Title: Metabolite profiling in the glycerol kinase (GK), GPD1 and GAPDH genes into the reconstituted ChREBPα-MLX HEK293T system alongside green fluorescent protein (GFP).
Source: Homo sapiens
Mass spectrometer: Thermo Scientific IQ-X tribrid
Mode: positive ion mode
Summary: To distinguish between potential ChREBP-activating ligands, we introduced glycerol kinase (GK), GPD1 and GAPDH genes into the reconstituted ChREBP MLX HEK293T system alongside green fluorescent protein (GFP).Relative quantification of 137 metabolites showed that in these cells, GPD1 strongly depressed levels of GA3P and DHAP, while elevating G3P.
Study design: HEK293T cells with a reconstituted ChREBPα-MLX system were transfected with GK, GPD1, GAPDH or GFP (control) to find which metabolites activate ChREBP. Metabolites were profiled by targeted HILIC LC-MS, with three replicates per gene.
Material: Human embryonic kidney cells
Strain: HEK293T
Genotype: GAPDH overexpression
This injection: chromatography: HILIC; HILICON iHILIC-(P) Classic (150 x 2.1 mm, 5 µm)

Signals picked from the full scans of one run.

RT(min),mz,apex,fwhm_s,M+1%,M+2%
3.84,176.092,3.1e5,17,8,-
3.84,81.045,3.0e5,209,-,-
3.84,203.032,2.6e5,12,-,-
3.84,232.137,2.6e5,16,-,-
3.84,224.074,2.2e5,12,11,-
3.84,147.065,2.2e5,12,-,-
3.84,158.154,1.8e5,168,-,-
3.84,112.087,1.8e5,19,-,-
3.84,158.081,1.7e5,23,-,-
3.84,119.070,1.6e5,10,-,-
3.84,236.128,1.5e5,19,-,-
3.84,204.123,1.3e5,19,-,-
3.84,103.039,1.2e5,22,-,-
3.84,290.117,1.1e5,4,-,-
3.84,290.143,1.0e5,6,-,-
3.84,515.210,1.0e5,6,-,-
3.84,72.081,9.1e4,53,-,-
3.84,87.044,9.0e4,19,-,-
3.84,196.058,8.2e4,6,-,-
3.84,128.118,7.8e4,24,-,-
3.84,193.065,7.2e4,6,-,-
3.84,727.388,7.2e4,7,-,-
3.84,111.092,6.9e4,24,-,-
3.84,384.117,6.1e4,7,-,-
3.84,570.458,5.7e4,6,-,-
3.84,232.184,5.6e4,15,-,-
3.84,284.161,5.2e4,4,-,-
3.84,290.197,5.1e4,12,-,-
3.84,306.112,5.0e4,4,-,-
3.84,238.074,4.7e4,6,-,-
3.84,222.079,4.6e4,6,-,-
3.84,232.187,4.2e4,12,-,-
3.84,189.087,4.1e4,7,-,-
3.84,496.421,4.0e4,10,-,-
3.84,215.158,3.9e4,67,-,-
3.84,212.103,3.9e4,6,-,-
3.84,368.144,3.8e4,22,-,-
3.84,103.956,3.6e4,10,-,-
3.84,98.060,3.6e4,28,-,-
3.84,658.511,3.5e4,29,-,-
3.87,289.122,3.8e5,9,-,-
3.87,307.133,3.6e5,9,-,-
3.87,454.186,3.4e5,6,-,-
3.87,196.097,3.3e5,6,-,-
3.87,148.061,3.3e5,6,-,-
3.87,174.076,3.1e5,7,-,-
3.87,180.077,2.9e5,6,-,-
3.87,157.061,1.8e5,9,-,-
3.87,142.062,1.7e5,4,-,-
3.87,208.064,1.7e5,4,-,-
3.87,199.085,1.7e5,4,-,-
3.87,323.106,1.7e5,7,-,-
3.87,272.161,1.4e5,6,-,-
3.87,329.182,1.4e5,15,-,-
3.87,346.162,1.2e5,9,-,-
3.87,255.145,1.2e5,4,-,-
3.87,205.118,9.9e4,10,-,-
3.87,373.209,8.9e4,6,-,-
3.87,212.032,5.8e4,6,-,-
3.87,278.117,4.3e4,4,-,-
3.89,160.043,5.4e5,6,-,-
3.89,95.060,4.2e5,6,-,-
3.89,201.053,3.7e5,4,-,-
3.89,631.804,3.6e5,6,-,-
3.89,246.145,2.1e5,7,-,-
3.89,301.176,1.8e5,7,-,-
3.89,310.129,1.5e5,7,-,-
3.89,102.055,1.1e5,7,-,-
3.89,276.127,7.9e4,7,-,-
3.89,328.151,7.1e4,7,-,-
3.89,652.734,6.5e4,6,-,-
3.89,243.116,5.3e4,9,-,-
3.89,303.167,3.6e4,13,-,-
3.92,371.168,6.1e5,9,11,-
3.92,101.071,6.0e5,6,-,-
3.92,164.038,5.9e5,6,-,-
3.92,83.060,5.7e5,19,-,-
3.92,233.153,5.1e5,15,-,-
3.92,146.027,4.6e5,12,-,-
3.92,158.118,4.0e5,13,11,-
3.92,173.081,3.2e5,18,8,-
3.92,122.071,2.7e5,11,-,-
3.92,727.837,2.5e5,6,-,-
3.92,422.214,1.7e5,11,26,-
3.92,110.071,1.6e5,6,-,-
3.92,85.029,1.6e5,12,-,-
3.92,76.039,1.4e5,10,-,-
3.92,207.998,1.3e5,5,-,-
3.92,137.059,1.3e5,8,-,-
3.92,130.050,1.1e5,6,-,-
3.92,86.079,1.1e5,11,-,-
3.92,97.076,1.1e5,19,-,-
3.92,257.054,9.9e4,6,-,-
3.92,219.098,9.1e4,8,-,-
3.92,166.098,9.0e4,18,-,-
3.92,199.144,8.4e4,12,-,-
3.92,140.082,8.3e4,12,-,-
3.92,326.124,7.6e4,8,-,-
3.92,185.092,7.6e4,28,-,-
3.92,275.160,7.5e4,5,-,-
3.92,86.084,7.0e4,13,-,-
3.92,153.114,6.6e4,14,-,-
3.92,231.225,6.4e4,12,-,-
3.92,106.050,6.3e4,6,-,-
3.92,149.082,6.3e4,11,-,-
3.92,145.134,5.5e4,17,-,-
3.92,163.133,5.3e4,10,-,-
3.92,99.092,5.3e4,13,-,-
3.92,601.335,5.0e4,21,-,-
3.92,241.080,4.7e4,6,-,-
3.92,209.173,4.6e4,8,-,-
3.92,302.135,4.6e4,8,-,-
3.92,282.134,4.5e4,12,-,-
3.92,335.160,4.4e4,6,-,-
3.92,231.098,4.1e4,12,-,-
3.92,109.076,4.1e4,34,-,-
3.92,130.061,4.0e4,12,-,-
3.92,347.139,3.5e4,6,-,-
3.92,333.123,3.4e4,9,-,-
3.94,102.128,3.0e5,74,12,-
3.97,114.070,4.1e5,11,17,11
3.97,126.103,1.6e5,19,-,-
3.97,201.087,9.4e4,11,-,-
3.99,115.063,5.9e5,11,4,-
3.99,152.022,1.8e5,9,-,-
3.99,207.124,1.7e5,18,-,-
3.99,86.071,1.4e5,11,-,-
3.99,228.122,1.4e5,9,-,-
3.99,136.048,1.3e5,9,-,-
3.99,366.096,1.1e5,9,-,-
3.99,350.122,1.0e5,8,-,-
3.99,232.180,8.4e4,19,-,-
3.99,182.081,6.0e4,15,-,-
3.99,204.087,5.9e4,20,-,-
3.99,268.118,4.2e4,14,-,-
3.99,345.112,4.0e4,9,-,-
3.99,193.105,3.6e4,9,-,-
4.02,114.068,5.2e5,14,13,9
4.02,162.022,4.1e5,11,-,-
4.02,114.060,8.8e4,8,-,-
4.05,114.072,1.3e5,11,-,-
4.05,311.128,8.4e4,8,-,-
4.07,115.087,2.6e5,12,-,-
4.07,325.154,1.2e5,12,-,-
4.07,355.173,9.4e4,6,-,-
4.07,279.132,9.0e4,9,-,-
4.07,260.124,7.4e4,6,-,-
4.07,214.144,6.0e4,18,-,-
4.07,284.331,5.4e4,18,-,-
4.07,250.988,5.0e4,8,-,-
4.07,400.379,4.5e4,11,-,-
4.07,206.103,4.2e4,8,-,-
4.07,219.080,4.1e4,17,-,-
4.07,155.082,4.1e4,6,-,-
4.07,140.071,4.0e4,17,-,-
4.07,176.128,3.6e4,12,-,-
4.10,203.103,7.0e5,9,10,-
4.10,186.076,1.8e5,14,-,-
4.10,250.129,6.8e4,11,-,-
4.12,158.081,3.9e5,9,7,-
4.12,126.066,2.6e5,9,-,-
4.12,342.170,1.9e5,8,11,-
4.12,274.165,1.6e5,14,14,-
4.12,566.239,4.5e4,10,-,-
4.12,210.076,3.5e4,16,-,-
4.15,499.187,4.5e5,10,21,9
4.15,737.286,3.7e5,7,29,17
4.15,201.124,3.2e5,9,10,-
4.15,239.095,2.8e5,10,-,-
4.15,753.260,2.7e5,7,25,22
4.15,715.304,2.5e5,9,27,18
4.15,237.091,2.3e5,9,-,-
4.15,450.195,1.9e5,15,19,-
4.15,975.384,1.3e5,7,42,27
4.15,239.088,1.0e5,9,-,-
4.15,455.218,8.5e4,15,-,-
4.15,409.212,7.2e4,10,-,-
4.15,195.113,6.1e4,18,-,-
4.15,991.359,6.1e4,7,-,-
4.15,129.102,6.0e4,15,-,-
4.15,475.190,5.6e4,7,-,-
4.15,260.150,4.9e4,10,-,-
4.15,127.087,4.7e4,54,-,-
4.17,239.092,2.3e5,12,-,-
4.17,131.118,2.0e5,13,-,-
4.17,239.118,1.7e5,13,13,-
4.17,239.125,8.5e4,18,-,-
4.17,297.160,7.2e4,10,-,-
4.17,239.129,5.4e4,15,-,-
4.17,953.402,5.1e4,6,-,-
4.17,130.098,3.5e4,24,-,-
4.20,137.046,5.7e5,12,5,-
4.20,192.069,2.2e5,9,-,-
4.20,162.113,1.4e5,9,-,-
4.20,227.114,7.9e4,10,-,-
4.20,157.134,6.0e4,20,-,-
4.20,404.172,5.8e4,10,-,-
4.20,161.092,3.4e4,17,-,-
4.22,275.106,3.8e5,9,9,-
4.22,266.056,2.7e5,9,-,-
4.22,250.051,2.0e5,24,-,-
4.22,152.032,1.1e5,6,-,-
4.22,234.077,1.0e5,13,-,-
4.22,168.006,8.3e4,6,-,-
4.22,132.066,7.9e4,13,-,-
4.22,175.108,7.2e4,12,-,-
4.22,341.183,6.8e4,50,-,-
4.22,170.093,5.1e4,12,-,-
4.22,167.070,4.5e4,9,-,-
4.22,179.049,4.0e4,12,-,-
4.22,276.102,4.0e4,9,-,-
4.25,190.108,3.6e5,21,-,-
4.25,466.198,3.4e5,7,20,-
4.25,99.055,3.0e5,24,-,-
4.25,120.066,2.5e5,22,-,-
4.25,250.082,2.4e5,10,8,-
4.25,86.060,2.2e5,21,-,-
4.25,221.092,1.4e5,7,-,-
4.25,275.160,1.2e5,10,-,-
4.25,330.060,1.0e5,7,-,-
4.25,306.077,8.2e4,9,-,-
4.25,156.077,6.5e4,13,-,-
4.25,229.096,6.0e4,9,-,-
4.25,203.082,5.9e4,7,-,-
4.25,284.161,5.8e4,18,-,-
4.25,568.159,5.1e4,6,-,-
4.25,189.988,5.0e4,10,-,-
4.25,291.049,4.9e4,12,-,-
4.25,309.145,4.9e4,13,-,-
4.25,213.087,4.2e4,6,-,-
4.25,188.176,3.5e4,21,-,-
4.27,192.102,2.7e5,9,-,-
4.27,293.117,2.1e5,7,-,-
4.27,186.088,1.7e5,6,-,-
4.27,532.254,1.6e5,15,-,-
4.27,86.097,1.5e5,21,-,-
4.27,292.140,1.1e5,12,-,-
4.27,158.108,9.7e4,6,-,-
4.27,260.186,9.4e4,18,-,-
4.27,176.092,9.4e4,7,-,-
4.27,248.150,8.2e4,20,-,-
4.27,309.091,7.8e4,9,-,-
4.27,226.108,6.4e4,7,-,-
4.27,332.146,6.1e4,24,-,-
4.27,246.134,5.0e4,15,-,-
4.27,154.086,4.9e4,15,-,-
4.27,133.105,4.1e4,16,-,-
4.27,288.156,4.1e4,10,-,-
4.27,210.088,3.9e4,6,-,-
4.27,208.101,3.9e4,9,-,-
4.27,310.177,3.6e4,13,-,-
4.27,327.167,3.6e4,16,-,-
4.27,156.102,3.4e4,10,-,-
4.27,289.213,3.4e4,6,-,-
4.30,187.108,6.1e5,16,8,-
4.30,276.181,2.8e5,13,16,-
4.30,152.057,1.9e5,9,-,-
4.30,208.064,8.2e4,9,-,-
4.30,191.103,4.6e4,9,-,-
4.30,268.118,4.5e4,7,-,-
4.32,158.110,1.6e5,7,-,-
4.32,324.130,1.5e5,10,-,-
4.32,226.180,1.1e5,18,19,-
4.32,158.128,7.8e4,7,-,-
4.35,315.229,2.4e5,9,17,-
4.35,274.093,2.4e5,10,13,-
4.35,292.103,1.9e5,9,14,-
4.35,226.083,1.4e5,7,-,-
4.35,362.086,1.1e5,10,-,-
4.35,159.115,8.0e4,9,-,-
4.35,307.079,5.0e4,7,-,-
4.35,346.112,4.2e4,6,-,-
4.37,119.082,2.1e5,9,-,-
4.37,252.123,1.0e5,9,-,-
4.37,174.076,9.7e4,13,-,-
4.37,459.171,7.3e4,7,-,-
4.37,340.133,3.4e4,19,-,-
4.40,184.061,6.9e5,9,-,-
4.40,201.087,5.6e5,9,-,-
4.42,83.060,4.7e5,51,-,-
4.42,479.179,2.7e5,7,-,-
4.42,100.112,1.8e5,24,-,-
4.42,737.286,1.5e5,22,-,-
4.42,253.130,1.3e5,9,-,-
4.42,261.145,8.9e4,21,-,-
4.42,753.259,7.2e4,18,-,-
4.45,146.118,5.4e5,12,-,-
4.45,166.076,5.3e5,12,-,-
4.45,384.177,3.0e5,6,-,-
4.45,120.075,2.0e5,13,-,-
4.45,92.037,1.8e5,206,-,-
4.45,375.250,1.8e5,6,-,-
4.45,404.218,1.0e5,9,-,-
4.45,230.140,7.0e4,15,-,-
4.45,260.150,6.8e4,12,-,-
4.45,345.113,6.3e4,6,-,-
4.47,219.137,3.4e5,12,-,-
4.47,166.102,1.7e5,13,-,-
4.47,190.086,1.1e5,10,-,-
4.47,786.601,6.8e4,19,-,-
4.47,230.248,6.0e4,10,-,-
4.52,107.049,4.9e5,10,-,-
4.52,159.065,4.8e5,12,-,-
4.52,298.115,3.0e5,10,-,-
4.52,85.029,2.5e5,12,-,-
4.52,268.134,2.2e5,7,-,-
4.52,118.065,1.7e5,10,-,-
4.52,218.158,1.7e5,12,-,-
4.52,148.076,1.5e5,12,-,-
4.52,435.271,1.4e5,6,-,-
4.52,91.055,1.4e5,9,-,-
4.52,165.524,1.1e5,10,-,-
4.52,212.074,1.1e5,13,-,-
4.52,166.652,1.1e5,12,-,-
4.52,234.098,9.2e4,7,-,-
4.52,93.070,8.9e4,7,-,-
4.54,123.055,6.4e5,18,-,-
4.54,227.043,1.9e5,7,-,-
4.54,379.165,1.2e5,6,-,-
4.54,422.214,6.3e4,4,-,-
4.57,172.061,4.0e5,7,-,-
4.57,171.076,8.9e4,15,-,-
4.59,241.155,4.8e5,33,16,-
4.59,139.098,9.5e4,12,-,-
4.59,482.406,3.6e4,20,-,-
4.62,297.160,4.8e4,10,-,-
4.64,202.181,6.5e4,21,-,-
4.64,260.186,6.1e4,30,-,-
4.64,192.033,5.2e4,18,-,-
4.64,121.966,3.7e4,20,-,-
4.67,98.071,6.7e5,11,4,6
4.67,103.087,4.5e5,8,-,-
4.67,85.076,4.2e5,8,-,-
4.67,119.082,3.3e5,11,-,-
4.67,88.076,2.4e5,11,-,-
4.67,203.103,9.6e4,12,-,-
4.67,461.255,9.6e4,11,32,-
4.67,226.181,7.4e4,23,22,-
4.67,128.082,5.9e4,11,-,-
4.67,270.145,5.5e4,45,-,-
4.67,87.055,4.8e4,11,-,-
4.67,164.057,4.7e4,9,-,-
4.67,127.087,4.7e4,21,-,-
4.67,110.071,4.3e4,20,-,-
4.67,128.118,4.0e4,14,-,-
4.67,144.077,4.0e4,14,-,-
4.67,87.092,3.8e4,21,-,-
4.67,140.082,3.7e4,18,-,-
4.67,88.022,3.6e4,23,-,-
4.67,113.071,3.5e4,20,-,-
4.69,124.087,6.6e5,20,-,-
4.69,466.198,4.6e5,12,20,-
4.69,312.112,2.5e5,8,10,-
4.69,227.139,2.1e5,20,13,-
4.69,205.082,1.4e5,6,-,-
4.69,203.139,9.8e4,24,-,-
4.69,243.038,9.2e4,9,-,-
4.69,212.165,8.4e4,23,-,-
4.69,227.064,7.2e4,8,-,-
4.69,267.109,6.7e4,8,-,-
4.69,228.086,6.7e4,17,-,-
4.69,158.154,6.4e4,27,-,-
4.69,126.103,6.3e4,12,-,-
4.69,713.372,6.2e4,32,37,-
4.69,340.133,5.7e4,21,-,-
4.69,516.164,4.3e4,20,-,-
4.69,111.092,4.3e4,12,-,-
4.69,310.202,4.2e4,27,-,-
4.69,174.076,4.2e4,21,-,-
4.69,147.113,4.2e4,23,-,-
4.69,157.134,4.2e4,23,-,-
4.69,365.208,4.1e4,21,-,-
4.69,240.123,4.1e4,9,-,-
4.69,400.245,3.9e4,20,-,-
4.69,205.064,3.9e4,9,-,-
4.69,97.076,3.8e4,20,-,-
4.72,214.091,1.5e5,26,-,-
4.72,112.054,9.3e4,9,-,-
4.72,228.110,7.6e4,17,-,-
4.72,210.113,7.0e4,11,-,-
4.74,220.118,6.8e5,6,-,-
4.74,283.070,4.0e5,11,-,-
4.74,246.171,3.6e5,6,-,-
4.74,266.055,2.9e5,8,-,-
4.74,234.077,2.6e5,6,-,-
4.74,132.077,2.0e5,6,-,-
4.74,170.081,1.9e5,6,-,-
4.74,134.118,1.1e5,9,-,-
4.74,263.084,9.8e4,6,-,-
4.74,159.121,7.7e4,6,-,-
4.74,129.066,7.6e4,44,-,-
4.74,113.048,7.4e4,11,-,-
4.74,162.113,7.0e4,11,-,-
4.74,195.123,6.7e4,29,-,-
4.74,184.074,6.6e4,26,-,-
4.74,239.139,6.3e4,27,-,-
4.74,120.102,6.0e4,18,-,-
4.74,341.158,5.7e4,8,-,-
4.74,237.124,4.8e4,29,-,-
4.74,215.139,4.3e4,11,-,-
